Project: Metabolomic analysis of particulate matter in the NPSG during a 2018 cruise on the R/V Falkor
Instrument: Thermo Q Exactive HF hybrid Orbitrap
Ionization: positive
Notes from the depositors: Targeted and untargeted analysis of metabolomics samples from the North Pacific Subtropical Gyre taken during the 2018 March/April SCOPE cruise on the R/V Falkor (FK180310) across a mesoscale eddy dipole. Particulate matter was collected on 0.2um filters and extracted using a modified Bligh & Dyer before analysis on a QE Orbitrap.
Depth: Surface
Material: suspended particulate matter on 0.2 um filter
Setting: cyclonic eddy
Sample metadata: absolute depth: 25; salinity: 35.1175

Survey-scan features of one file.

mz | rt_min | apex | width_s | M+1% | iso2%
350.218 | 10.04 | 9.2e4 | 180 | - | -
377.146 | 10.04 | 8.7e4 | 14 | - | -
228.123 | 10.04 | 8.5e4 | 61 | - | -
97.029 | 10.04 | 7.0e4 | 16 | - | -
102.046 | 10.04 | 6.9e4 | 10 | - | -
364.197 | 10.04 | 6.8e4 | 168 | - | -
245.139 | 10.04 | 6.7e4 | 17 | - | -
287.149 | 10.04 | 6.6e4 | 7 | - | -
246.134 | 10.04 | 6.6e4 | 135 | - | -
168.102 | 10.04 | 6.6e4 | 191 | - | -
366.212 | 10.04 | 6.4e4 | 62 | - | -
294.155 | 10.04 | 6.0e4 | 12 | - | -
352.197 | 10.04 | 5.8e4 | 207 | - | -
243.017 | 10.04 | 5.7e4 | 143 | - | -
266.160 | 10.04 | 5.5e4 | 157 | - | -
350.017 | 10.04 | 5.1e4 | 15 | - | -
313.165 | 10.04 | 5.0e4 | 5 | - | -
275.149 | 10.04 | 4.7e4 | 5 | - | -
332.171 | 10.04 | 4.5e4 | 9 | - | -
201.124 | 10.04 | 4.3e4 | 4 | - | -
278.160 | 10.06 | 2.1e5 | 217 | - | -
290.160 | 10.06 | 1.7e5 | 446 | - | -
133.061 | 10.06 | 1.4e5 | 16 | - | -
380.228 | 10.06 | 1.2e5 | 209 | - | -
324.202 | 10.06 | 1.0e5 | 86 | - | -
337.153 | 10.06 | 8.9e4 | 11 | - | -
129.091 | 10.06 | 8.1e4 | 496 | - | -
189.076 | 10.06 | 6.8e4 | 63 | - | -
439.995 | 10.06 | 6.6e4 | 57 | - | -
418.244 | 10.06 | 6.2e4 | 7 | - | -
134.081 | 10.06 | 6.1e4 | 10 | - | -
151.070 | 10.06 | 6.1e4 | 9 | - | -
350.181 | 10.06 | 5.8e4 | 128 | - | -
179.143 | 10.06 | 5.4e4 | 31 | - | -
396.037 | 10.06 | 5.4e4 | 18 | - | -
251.164 | 10.06 | 5.0e4 | 51 | - | -
83.050 | 10.06 | 4.9e4 | 67 | - | -
106.038 | 10.06 | 4.9e4 | 46 | - | -
328.978 | 10.06 | 4.5e4 | 5 | - | -
311.186 | 10.06 | 3.9e4 | 9 | - | -
377.133 | 10.07 | 2.1e5 | 13 | - | -
292.139 | 10.07 | 5.8e4 | 139 | - | -
231.123 | 10.07 | 5.7e4 | 33 | - | -
153.128 | 10.07 | 4.9e4 | 28 | - | -
214.108 | 10.07 | 3.8e4 | 9 | - | -
320.207 | 10.09 | 1.4e5 | 180 | - | -
99.081 | 10.09 | 1.2e5 | 485 | - | -
182.045 | 10.09 | 1.1e5 | 96 | - | -
392.228 | 10.09 | 1.0e5 | 216 | - | -
89.042 | 10.09 | 6.4e4 | 9 | - | -
253.180 | 10.09 | 4.8e4 | 8 | - | -
365.106 | 10.09 | 4.6e4 | 9 | - | -
149.133 | 10.09 | 4.3e4 | 42 | - | -
140.082 | 10.09 | 4.2e4 | 11 | - | -
292.176 | 10.10 | 1.4e5 | 216 | - | -
322.186 | 10.10 | 1.3e5 | 100 | - | -
130.159 | 10.10 | 6.9e4 | 103 | - | -
133.101 | 10.10 | 6.7e4 | 219 | - | -
262.165 | 10.12 | 1.6e5 | 217 | - | -
216.123 | 10.12 | 1.5e5 | 16 | - | -
165.064 | 10.12 | 1.4e5 | 68 | - | -
253.057 | 10.12 | 5.8e4 | 5 | - | -
137.056 | 10.12 | 5.6e4 | 23 | - | -
299.149 | 10.12 | 5.4e4 | 132 | - | -
223.064 | 10.12 | 4.5e4 | 14 | - | -
153.091 | 10.13 | 2.6e5 | 508 | - | -
157.086 | 10.13 | 1.3e5 | 464 | - | -
378.213 | 10.13 | 1.1e5 | 210 | - | -
376.233 | 10.13 | 9.6e4 | 190 | - | -
325.202 | 10.13 | 6.0e4 | 26 | - | -
87.056 | 10.13 | 5.2e4 | 13 | - | -
185.154 | 10.13 | 4.6e4 | 36 | - | -
138.028 | 10.15 | 1.5e5 | 210 | - | -
149.096 | 10.15 | 8.2e4 | 312 | - | -
224.128 | 10.15 | 5.4e4 | 80 | - | -
178.123 | 10.15 | 5.2e4 | 31 | - | -
147.984 | 10.15 | 4.0e4 | 28 | - | -
200.995 | 10.16 | 2.4e5 | 7 | - | -
84.056 | 10.16 | 6.2e4 | 22 | - | -
236.150 | 10.16 | 5.7e4 | 7 | - | -
334.223 | 10.18 | 5.8e4 | 56 | - | -
175.112 | 10.18 | 3.9e4 | 10 | - | -
353.982 | 10.18 | 3.8e4 | 7 | - | -
155.070 | 10.20 | 1.5e5 | 465 | - | -
362.218 | 10.20 | 1.3e5 | 217 | - | -
304.176 | 10.20 | 1.3e5 | 427 | - | -
207.138 | 10.20 | 4.2e4 | 13 | - | -
304.212 | 10.20 | 3.8e4 | 8 | - | -
113.060 | 10.21 | 2.3e5 | 499 | - | -
336.202 | 10.21 | 2.1e5 | 216 | - | -
125.096 | 10.21 | 1.9e5 | 533 | - | -
193.122 | 10.21 | 1.5e5 | 417 | - | -
185.117 | 10.21 | 1.1e5 | 217 | - | -
302.160 | 10.21 | 7.4e4 | 47 | - | -
294.191 | 10.21 | 6.1e4 | 197 | - | -
394.244 | 10.21 | 5.7e4 | 100 | - | -
113.096 | 10.21 | 5.6e4 | 65 | - | -
187.144 | 10.21 | 5.1e4 | 19 | - | -
328.978 | 10.21 | 4.9e4 | 9 | - | -
310.186 | 10.21 | 4.8e4 | 20 | - | -
